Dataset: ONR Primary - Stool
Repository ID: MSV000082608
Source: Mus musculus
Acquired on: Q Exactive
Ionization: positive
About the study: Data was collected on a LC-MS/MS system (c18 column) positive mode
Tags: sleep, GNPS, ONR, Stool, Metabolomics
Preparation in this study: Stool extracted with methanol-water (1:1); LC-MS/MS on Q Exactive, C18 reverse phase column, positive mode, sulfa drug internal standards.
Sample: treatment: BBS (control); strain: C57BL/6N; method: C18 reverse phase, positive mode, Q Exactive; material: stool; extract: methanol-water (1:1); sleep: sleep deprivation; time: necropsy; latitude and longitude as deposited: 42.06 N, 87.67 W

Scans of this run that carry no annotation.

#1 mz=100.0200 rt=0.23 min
major (>40%): 58.9981 / 77.0084 / 82.0138
moderate (10-40%): 95.0188
minor (<10%): 56.9652 / 58.9537 / 59.9989 / 71.9521 / 78.0092 / 83.0143

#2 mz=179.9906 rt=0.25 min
major (>40%): 156.9746 / 174.9851 / 179.9904
minor (<10%): 119.0187 / 133.0340 / 138.9634 / 157.0341 / 157.9751 / 161.0292 / 161.9798

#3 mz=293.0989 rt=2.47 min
major (>40%): 293.0989
moderate (10-40%): 84.0807
minor (<10%): 72.0808 / 114.8648

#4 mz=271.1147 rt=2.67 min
major (>40%): 271.1150
minor (<10%): 70.0652 / 84.0808 / 86.0962 / 110.0717 / 145.1004 / 209.1142 / 231.0524 / 247.0259 / 248.0277

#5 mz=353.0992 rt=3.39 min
major (>40%): 353.0992
minor (<10%): 70.0649 / 84.0806 / 110.0711 / 137.0593 / 156.0765 / 232.8580 / 290.2118 / 331.1429 / 334.2025

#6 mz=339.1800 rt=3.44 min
major (>40%): 339.1775
minor (<10%): 67.0544 / 81.0700 / 84.0807 / 95.0850 / 107.0489 / 107.0846 / 197.1345 / 234.1480 / 315.8614

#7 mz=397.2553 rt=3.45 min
major (>40%): 397.2569
minor (<10%): 58.0506 / 69.0697 / 70.0653 / 84.0809 / 127.0346 / 378.2308 / 379.2459

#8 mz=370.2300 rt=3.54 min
major (>40%): 370.2277
minor (<10%): 70.0653 / 84.0806 / 245.1189 / 279.1575 / 289.1789 / 306.2036 / 334.2360 / 351.2136 / 352.2507

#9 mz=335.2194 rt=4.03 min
major (>40%): 335.2207
minor (<10%): 81.0698 / 84.0809 / 93.0696 / 95.0850 / 107.0851 / 109.1012 / 121.1011 / 145.1011 / 272.2014

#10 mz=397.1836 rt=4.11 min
major (>40%): 211.0933 / 397.1786
moderate (10-40%): 81.0697 / 84.0807 / 95.0854 / 111.0054 / 119.0855 / 121.1012 / 161.1325 / 171.1172

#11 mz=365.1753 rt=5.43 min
major (>40%): 67.0477 / 67.0547 / 77.9416 / 95.0856 / 104.9636 / 109.1012 / 175.1482 / 241.2372 / 301.1326 / 345.7301

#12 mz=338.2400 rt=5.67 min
major (>40%): 338.2351
moderate (10-40%): 95.0858 / 107.0853 / 109.1015 / 121.1015 / 147.1169 / 276.7063 / 294.6823 / 320.2577 / 321.2569

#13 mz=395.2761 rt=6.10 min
major (>40%): 395.2767
moderate (10-40%): 95.0853 / 107.0850 / 119.0854 / 121.1008 / 161.1326 / 187.1484 / 199.1486
minor (<10%): 145.1014 / 275.7109

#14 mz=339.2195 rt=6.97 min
major (>40%): 321.2082 / 339.2200
minor (<10%): 174.0087 / 335.1548

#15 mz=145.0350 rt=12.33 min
major (>40%): 122.0191
moderate (10-40%): 84.9597 / 121.9660
minor (<10%): 62.9293 / 78.9971 / 97.0075 / 102.9700 / 103.9551 / 104.0085 / 126.9552
